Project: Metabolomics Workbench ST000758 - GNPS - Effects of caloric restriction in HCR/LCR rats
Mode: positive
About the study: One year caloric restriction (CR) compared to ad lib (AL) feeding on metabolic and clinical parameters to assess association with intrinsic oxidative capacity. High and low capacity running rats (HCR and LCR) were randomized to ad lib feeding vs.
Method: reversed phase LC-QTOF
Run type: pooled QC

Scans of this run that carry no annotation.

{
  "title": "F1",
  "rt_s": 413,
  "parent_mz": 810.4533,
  "msms": [[86.0978,4],[125.0000,10],[184.0733,100],[184.8503,7],[184.8648,4],[184.9623,9],[185.0697,9],[185.1687,6],[506.3598,4],[524.3694,10],[526.3264,5],[627.5330,3],[807.9988,34]]
}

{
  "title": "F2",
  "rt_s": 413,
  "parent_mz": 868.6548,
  "msms": [[184.0727,10],[810.5995,100],[868.6498,21]]
}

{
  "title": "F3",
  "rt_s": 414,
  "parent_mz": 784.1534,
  "msms": [[124.9979,3],[184.0728,100],[185.0772,4]]
}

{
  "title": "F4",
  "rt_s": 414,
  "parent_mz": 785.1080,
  "msms": [[86.0992,3],[125.0003,4],[184.0737,100],[185.0778,11],[766.6326,3],[783.0744,2]]
}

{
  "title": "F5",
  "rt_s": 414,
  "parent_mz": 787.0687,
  "msms": [[86.0983,5],[125.0003,12],[166.0626,2],[184.0738,100],[184.8508,4],[184.8650,2],[184.9627,5],[185.0750,10],[502.3293,3],[506.3601,2],[524.3706,6],[603.5344,3],[784.0785,13],[785.0775,3]]
}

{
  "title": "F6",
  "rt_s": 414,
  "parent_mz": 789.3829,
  "msms": [[124.9997,3],[184.0738,100],[185.0768,44],[186.0781,32],[187.0798,4],[774.6066,3],[786.6026,7],[787.0844,6],[787.6056,2]]
}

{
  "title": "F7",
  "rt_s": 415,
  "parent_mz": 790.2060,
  "msms": [[125.0000,4],[184.0736,100],[185.0769,40],[186.0773,33],[187.0820,5],[774.5823,3],[775.6104,4],[776.6177,2],[786.6008,8],[787.0781,3],[787.6078,7],[788.6026,4],[788.6417,2]]
}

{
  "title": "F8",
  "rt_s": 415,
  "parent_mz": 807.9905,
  "msms": [[184.0735,46],[185.0757,5],[786.6002,94],[787.6046,100],[788.6035,27]]
}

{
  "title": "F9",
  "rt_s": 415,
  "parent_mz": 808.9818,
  "msms": [[124.9996,2],[146.9813,4],[184.0731,98],[185.0768,8],[186.0777,3],[603.5306,5],[603.5524,2],[625.5147,34],[626.5173,3],[749.5080,39],[750.5142,4],[786.6013,53],[787.6052,100],[788.6039,82],[789.6063,34],[790.6046,5],[791.6453,2]]
}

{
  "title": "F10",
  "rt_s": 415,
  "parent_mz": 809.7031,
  "msms": [[125.0002,2],[184.0738,100],[626.5191,5],[750.5124,7],[786.6040,3],[791.6416,4],[807.0583,2]]
}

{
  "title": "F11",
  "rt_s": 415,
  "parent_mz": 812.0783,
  "msms": [[124.9998,5],[184.0733,100],[185.0762,21],[808.9954,4]]
}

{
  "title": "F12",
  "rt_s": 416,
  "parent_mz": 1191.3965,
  "msms": [[184.0733,8],[786.6008,100],[787.6035,23],[808.5831,5],[809.5851,4],[810.6011,55],[811.5980,8],[1191.3877,7]]
}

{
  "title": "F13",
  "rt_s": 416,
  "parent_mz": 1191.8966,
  "msms": [[184.0734,8],[786.6014,100],[787.6039,55],[788.6066,6],[808.5787,2],[809.5822,3],[810.5997,53],[811.6024,29],[812.6071,3],[1191.8927,6]]
}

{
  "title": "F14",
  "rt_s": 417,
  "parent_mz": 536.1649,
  "msms": [[73.0482,2],[147.0654,10],[149.0448,6],[207.0319,2],[221.0838,7],[223.0631,3],[265.0182,4],[281.0514,93],[297.0840,2],[299.0622,18],[326.9649,17],[341.0179,13],[344.9761,2],[359.0296,2],[415.0365,32],[503.1066,45],[519.1387,33],[536.1652,100]]
}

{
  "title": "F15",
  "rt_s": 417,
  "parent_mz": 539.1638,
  "msms": [[147.0661,4],[149.0474,3],[281.0516,13],[282.0518,20],[283.0483,22],[284.0488,18],[300.0614,3],[301.0595,5],[302.0630,4],[328.9653,4],[329.9663,5],[343.0172,3],[344.0168,5],[417.0311,4],[418.0328,13],[506.1032,28],[522.1373,23],[539.1620,100]]
}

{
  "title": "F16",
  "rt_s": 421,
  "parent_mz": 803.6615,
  "msms": [[184.0727,26],[185.0772,1],[413.2668,1],[437.3212,1],[603.5287,1],[662.5560,1],[743.5717,2],[744.5771,2],[745.5898,13],[774.6104,1],[775.6096,1],[785.6573,1],[786.5963,30],[787.6014,5],[788.6027,1],[796.5770,1],[796.6042,1],[803.6551,100]]
}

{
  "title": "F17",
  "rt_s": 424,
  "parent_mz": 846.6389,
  "msms": [[184.0724,15],[185.0770,1],[787.5975,2],[788.6056,11],[846.6345,100]]
}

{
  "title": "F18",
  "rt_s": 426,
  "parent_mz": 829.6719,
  "msms": [[184.0734,22],[185.0756,1],[463.3296,1],[771.6059,2],[811.6696,2],[812.6138,26],[813.6159,2],[827.0077,1],[829.6751,100]]
}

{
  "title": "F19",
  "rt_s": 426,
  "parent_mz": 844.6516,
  "msms": [[184.0734,20],[785.5317,2],[786.5989,100],[836.6192,2]]
}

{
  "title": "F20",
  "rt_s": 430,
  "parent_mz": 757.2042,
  "msms": [[184.0713,100],[185.0668,6],[185.0765,6],[615.5609,29],[746.6011,19],[750.6288,15]]
}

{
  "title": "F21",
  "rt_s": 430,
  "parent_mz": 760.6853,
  "msms": [[124.9998,3],[184.0734,100],[185.0762,20],[742.6263,6],[758.1941,4]]
}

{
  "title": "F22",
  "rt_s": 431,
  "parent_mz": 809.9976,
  "msms": [[124.9999,3],[184.0729,100],[185.0776,5],[604.5183,2],[626.5044,6],[750.5018,7],[750.5608,4],[762.5922,4],[763.6046,7],[764.5995,3],[787.6114,2],[788.6133,3],[807.6178,5]]
}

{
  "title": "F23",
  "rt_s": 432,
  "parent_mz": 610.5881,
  "msms": [[59.0620,18],[282.2728,1],[312.2632,3],[313.2591,5],[337.2681,2],[338.2726,1],[339.2784,3],[355.0676,5],[400.9808,1],[574.4993,1],[575.4836,8],[575.5038,12],[575.5349,2],[576.7629,1],[593.4809,1],[593.5222,3],[610.5811,100]]
}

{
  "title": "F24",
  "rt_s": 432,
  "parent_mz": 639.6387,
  "msms": [[88.1145,22],[223.0580,2],[264.2676,8],[282.2751,6],[454.1152,6],[509.1826,9],[534.5216,13],[552.5299,41],[566.3301,5],[622.3097,47],[622.3900,9],[639.6330,100]]
}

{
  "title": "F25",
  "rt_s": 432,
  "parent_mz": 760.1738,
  "msms": [[124.9992,3],[184.0730,100],[185.0752,4],[741.6251,3]]
}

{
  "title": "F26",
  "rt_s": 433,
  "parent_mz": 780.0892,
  "msms": [[184.0737,12],[386.2759,4],[390.2776,3],[390.3128,5],[492.3414,13],[579.5460,7],[638.5538,15],[638.5742,7],[639.5433,5],[639.5690,6],[738.5142,3],[746.6007,3],[750.0626,4],[762.5895,11],[762.6183,7],[763.4809,12],[763.5925,15],[780.0900,100]]
}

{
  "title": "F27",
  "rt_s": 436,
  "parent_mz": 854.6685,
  "msms": [[184.0733,11],[796.6188,100],[854.6686,20]]
}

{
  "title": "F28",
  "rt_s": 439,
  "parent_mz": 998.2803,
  "msms": [[184.0712,2],[223.0635,2],[281.0515,5],[295.1051,2],[297.0872,2],[341.0176,6],[355.0703,19],[371.1006,20],[429.0890,16],[445.1145,7],[445.1284,5],[503.1024,6],[503.1225,2],[519.1364,2],[796.6298,3],[810.5977,3],[963.2498,16],[998.2853,100]]
}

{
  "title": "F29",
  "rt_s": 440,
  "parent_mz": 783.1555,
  "msms": [[125.0009,6],[184.0729,100],[185.0808,6],[294.3128,4],[337.2747,7],[337.2849,3],[392.2828,6],[613.5462,8],[641.5648,6],[642.5424,8],[760.5675,7],[760.6018,8],[762.5704,3],[762.5960,4],[762.6252,3]]
}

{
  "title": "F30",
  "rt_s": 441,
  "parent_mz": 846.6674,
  "msms": [[184.0733,26],[788.6138,100]]
}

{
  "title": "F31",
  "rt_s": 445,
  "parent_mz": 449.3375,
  "msms": [[59.0635,69],[419.3077,20],[449.3396,100]]
}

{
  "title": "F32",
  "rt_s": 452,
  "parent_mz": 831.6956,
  "msms": [[184.0730,21],[773.6458,17],[813.6771,1],[829.0159,1],[831.6891,100]]
}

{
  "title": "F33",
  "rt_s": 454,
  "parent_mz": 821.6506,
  "msms": [[184.0728,1],[638.5817,11],[762.5733,20],[763.6015,1],[819.0056,1],[821.6452,100]]
}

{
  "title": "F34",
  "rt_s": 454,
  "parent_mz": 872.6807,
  "msms": [[184.0728,22],[785.5948,3],[814.6270,100]]
}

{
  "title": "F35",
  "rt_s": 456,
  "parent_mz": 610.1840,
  "msms": [[221.0833,9],[266.9981,6],[281.0502,9],[285.0094,2],[299.0609,2],[311.2576,3],[313.2720,7],[326.9631,2],[337.2734,6],[339.2885,3],[355.0692,51],[371.1008,2],[400.9835,6],[415.0342,4],[489.0532,2],[575.5005,17],[577.1259,3],[610.1818,100]]
}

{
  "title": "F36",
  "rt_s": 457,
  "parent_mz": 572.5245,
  "msms": [[95.0877,2],[285.2556,3],[299.2542,18],[313.2766,16],[327.2898,2],[537.4805,100],[555.4964,19]]
}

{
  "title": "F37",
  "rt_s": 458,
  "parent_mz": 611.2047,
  "msms": [[221.0841,12],[222.0856,7],[266.9992,7],[267.9995,5],[281.0499,8],[282.0522,7],[311.2589,6],[312.2647,5],[313.2720,25],[314.2771,18],[337.2726,23],[338.2777,17],[339.2861,5],[355.0692,39],[356.0687,60],[401.9815,8],[575.5012,25],[576.5044,100]]
}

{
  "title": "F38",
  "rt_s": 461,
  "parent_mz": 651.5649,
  "msms": [[59.0617,14],[59.0687,4],[651.5581,100]]
}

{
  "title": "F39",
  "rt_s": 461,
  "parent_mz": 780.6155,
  "msms": [[118.0900,2],[177.1745,2],[184.0732,6],[294.3042,3],[307.3049,5],[389.3032,100],[392.2927,45],[512.3113,7],[597.4812,4],[639.5649,36],[721.4713,3],[721.4991,2],[762.5824,2]]
}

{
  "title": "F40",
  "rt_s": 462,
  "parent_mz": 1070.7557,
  "msms": [[551.3176,3],[607.3927,15],[663.4526,100],[680.4716,31],[1010.6388,7],[1070.7397,9]]
}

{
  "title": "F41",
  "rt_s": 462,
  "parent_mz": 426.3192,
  "msms": [[162.9484,22],[264.2652,22],[264.2896,4],[404.3176,2],[409.2892,17],[417.3098,25],[426.3197,100]]
}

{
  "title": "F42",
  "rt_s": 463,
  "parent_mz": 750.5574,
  "msms": [[88.1130,11],[184.0755,3],[185.0790,2],[748.1568,1],[750.5556,100]]
}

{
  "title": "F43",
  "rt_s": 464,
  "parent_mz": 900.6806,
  "msms": [[184.0734,18],[813.6815,83],[839.6047,3],[842.6844,3],[900.6786,100]]
}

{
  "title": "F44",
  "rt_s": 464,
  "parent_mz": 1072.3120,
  "msms": [[223.0667,1],[266.9994,1],[281.0494,3],[341.0101,2],[355.0713,12],[371.0995,11],[429.0836,4],[445.1240,12],[503.1007,5],[663.4628,1],[664.4571,7],[665.4729,4],[681.5191,2],[682.4921,2],[814.6805,3],[1037.2567,2],[1037.2866,3],[1072.3054,100]]
}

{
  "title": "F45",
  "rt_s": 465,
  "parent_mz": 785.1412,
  "msms": [[184.0727,100],[185.0748,8]]
}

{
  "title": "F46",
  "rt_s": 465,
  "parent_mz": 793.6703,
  "msms": [[184.0739,4],[185.0723,2],[185.0861,1],[186.0779,1],[388.2909,1],[604.6011,1],[610.6052,11],[734.5942,14],[734.6157,5],[793.6665,100]]
}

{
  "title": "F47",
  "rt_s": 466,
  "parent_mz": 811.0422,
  "msms": [[184.0736,20],[626.5835,12],[627.5880,54],[750.5762,8],[751.5814,100]]
}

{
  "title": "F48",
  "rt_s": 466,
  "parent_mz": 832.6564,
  "msms": [[184.0742,5],[517.8474,1],[612.5989,3],[630.6192,3],[634.6225,1],[649.5102,2],[652.6181,1],[670.6234,1],[773.5184,2],[774.6348,20],[792.5554,3],[793.5776,1],[803.1208,6],[803.6404,2],[813.6902,1],[819.6818,1],[829.9835,1],[832.6570,100]]
}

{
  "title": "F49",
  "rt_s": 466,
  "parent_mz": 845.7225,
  "msms": [[184.0729,15],[787.6663,100],[845.7182,19]]
}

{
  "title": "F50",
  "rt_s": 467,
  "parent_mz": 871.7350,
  "msms": [[184.0728,14],[813.6816,100],[871.7357,13]]
}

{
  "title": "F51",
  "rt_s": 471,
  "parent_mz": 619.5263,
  "msms": [[149.1367,2],[175.1402,1],[229.2699,1],[263.2401,1],[289.2480,2],[313.2578,2],[337.2685,3],[337.2925,2],[339.2860,6],[341.2863,3],[365.3068,1],[527.4697,4],[527.4877,1],[545.4812,10],[601.5195,51],[601.5605,1],[619.5328,100]]
}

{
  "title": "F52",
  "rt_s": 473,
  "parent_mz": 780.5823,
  "msms": [[184.0747,1],[203.1788,1],[269.2240,1],[322.3468,1],[335.3446,1],[361.2732,20],[389.3165,1],[420.3213,12],[484.2853,2],[550.6269,1],[597.4906,1],[601.5233,1],[639.5675,9],[639.6106,1],[721.4638,1],[721.4944,1],[762.5676,1],[780.5840,100]]
}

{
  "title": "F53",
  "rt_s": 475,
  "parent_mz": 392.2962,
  "msms": [[57.0731,3],[71.0861,3],[121.0358,2],[122.0348,3],[149.0233,100],[150.0268,48],[167.0338,16],[168.0389,6],[271.9378,2],[279.1583,4],[280.1615,8]]
}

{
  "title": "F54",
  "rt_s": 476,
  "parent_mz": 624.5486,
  "msms": [[325.2738,8],[327.2868,11],[337.2726,13],[339.2943,10],[589.5195,100],[607.5341,13],[624.5551,32]]
}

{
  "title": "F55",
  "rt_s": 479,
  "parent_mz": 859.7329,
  "msms": [[184.0728,17],[801.6811,100],[859.7328,22]]
}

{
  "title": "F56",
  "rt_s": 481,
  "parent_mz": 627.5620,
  "msms": [[59.0622,99],[91.0487,4],[97.1020,18],[313.2714,74],[313.2893,14],[339.2946,100],[341.0079,34],[341.3141,45],[355.0769,61],[577.5200,44],[609.6036,91],[609.6288,23]]
}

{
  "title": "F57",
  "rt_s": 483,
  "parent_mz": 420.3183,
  "msms": [[118.9208,4],[127.1496,4],[162.9504,18],[264.2655,3],[385.3069,14],[411.3191,40],[420.3206,100]]
}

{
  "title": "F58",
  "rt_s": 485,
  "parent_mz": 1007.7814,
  "msms": [[413.2640,58],[617.5080,100],[1007.7813,56]]
}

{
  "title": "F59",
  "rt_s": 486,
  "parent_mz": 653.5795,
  "msms": [[59.0634,25],[60.0674,1],[263.2418,1],[337.2756,2],[355.2823,5],[356.2973,2],[379.2907,2],[380.2919,2],[435.3411,2],[576.5074,5],[618.5338,1],[635.5984,2],[653.5779,100]]
}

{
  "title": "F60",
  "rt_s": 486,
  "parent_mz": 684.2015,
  "msms": [[147.0660,1],[207.0313,2],[221.0839,6],[225.0431,2],[266.9983,2],[281.0502,4],[295.1034,1],[324.9871,1],[341.0179,21],[355.0699,18],[359.0270,5],[400.9848,3],[429.0880,38],[445.1175,1],[475.0022,1],[489.0516,1],[682.0003,1],[684.2006,100]]
}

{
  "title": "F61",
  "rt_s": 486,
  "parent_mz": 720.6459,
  "msms": [[100.1134,31],[184.0752,10],[205.0892,8],[313.1378,20],[317.2099,8],[321.2102,36],[322.2097,15],[339.2146,7],[340.2193,11],[369.3541,25],[378.2415,6],[391.2804,20],[579.5357,84],[603.6016,22],[659.5007,4],[660.4981,64],[685.5458,8],[720.6415,100]]
}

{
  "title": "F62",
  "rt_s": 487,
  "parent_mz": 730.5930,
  "msms": [[59.0629,3],[339.2875,6],[369.3505,10],[392.2903,1],[411.3182,1],[420.3141,4],[456.3469,2],[542.3187,1],[556.3307,1],[589.6091,1],[595.5082,3],[644.5273,6],[644.5573,1],[665.4073,1],[677.5970,1],[713.5402,2],[728.2506,2],[730.5875,100]]
}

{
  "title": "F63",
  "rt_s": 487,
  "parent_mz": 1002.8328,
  "msms": [[149.0233,13],[167.0345,3],[261.1497,4],[279.1581,5],[313.2728,6],[339.2903,3],[391.2839,100],[408.3041,4],[577.5164,92],[612.5540,45],[644.5379,3]]
}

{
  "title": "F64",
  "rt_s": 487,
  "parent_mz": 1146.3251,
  "msms": [[221.0925,3],[281.0483,4],[341.0216,5],[355.0711,13],[359.0279,2],[371.0995,16],[429.0874,7],[445.1140,7],[445.1370,2],[503.0929,2],[508.5119,6],[603.5328,3],[604.5313,2],[835.1849,4],[835.6646,5],[836.1792,2],[1111.2842,9],[1146.3262,100]]
}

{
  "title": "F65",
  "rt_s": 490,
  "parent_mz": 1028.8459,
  "msms": [[149.0231,10],[167.0338,3],[261.1476,3],[279.1577,5],[337.2745,2],[339.2885,10],[391.2829,65],[408.3109,3],[603.5328,100],[621.5419,7],[638.5673,69],[1028.8436,20]]
}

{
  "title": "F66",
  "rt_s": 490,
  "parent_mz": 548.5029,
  "msms": [[107.0498,22],[121.0647,3],[149.0598,64],[163.1111,11],[167.0700,37],[205.1214,7],[219.1733,6],[419.3505,100],[475.4125,87],[531.4736,21],[548.5001,50]]
}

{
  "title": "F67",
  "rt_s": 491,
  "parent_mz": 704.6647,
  "msms": [[59.0649,11],[184.0721,4],[369.3648,3],[370.3433,1],[704.6644,100]]
}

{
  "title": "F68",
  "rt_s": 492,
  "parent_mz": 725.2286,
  "msms": [[59.0636,21],[542.4761,5],[542.5156,16],[643.5313,21],[725.2356,100]]
}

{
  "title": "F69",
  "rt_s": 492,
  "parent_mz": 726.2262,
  "msms": [[59.0663,20],[88.1158,3],[195.0355,2],[267.2630,3],[453.3622,26],[537.4894,20],[551.5015,28],[644.5425,4],[709.5151,9],[726.2325,100]]
}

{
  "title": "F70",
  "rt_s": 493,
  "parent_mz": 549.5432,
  "msms": [[107.0506,21],[108.0537,7],[149.0600,55],[150.0633,20],[163.1118,8],[164.1153,4],[167.0705,30],[168.0734,11],[205.1221,4],[206.1258,3],[219.1743,4],[220.1782,3],[419.3507,39],[420.3550,98],[475.4128,24],[476.4167,100],[532.4781,24]]
}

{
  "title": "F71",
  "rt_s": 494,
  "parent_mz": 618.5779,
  "msms": [[88.0736,7],[88.0779,4],[88.1130,85],[149.0195,2],[228.2684,11],[413.2760,4],[618.5761,100]]
}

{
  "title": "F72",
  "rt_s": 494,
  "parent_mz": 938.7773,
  "msms": [[149.0240,12],[149.0594,2],[167.0348,4],[167.0710,3],[261.1502,3],[279.1599,8],[391.2832,100],[408.3087,5],[419.3507,20],[475.4140,34],[531.4753,6],[548.5006,59],[579.5344,3],[880.6888,4],[938.7800,26]]
}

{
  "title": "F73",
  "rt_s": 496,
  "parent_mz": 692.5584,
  "msms": [[59.0636,1],[127.1225,1],[305.2384,1],[418.3203,9],[427.3258,18],[436.3340,2],[530.3329,1],[683.5502,3],[692.5594,100]]
}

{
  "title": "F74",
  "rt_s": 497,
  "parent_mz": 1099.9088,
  "msms": [[553.4680,2],[569.4283,75],[569.4846,3],[632.6357,3],[815.6870,4],[816.6973,3],[831.9739,4],[834.6674,100],[835.1643,33],[835.6727,3],[836.1804,2],[837.6924,3],[853.6548,4],[995.6721,3],[1099.8973,36]]
}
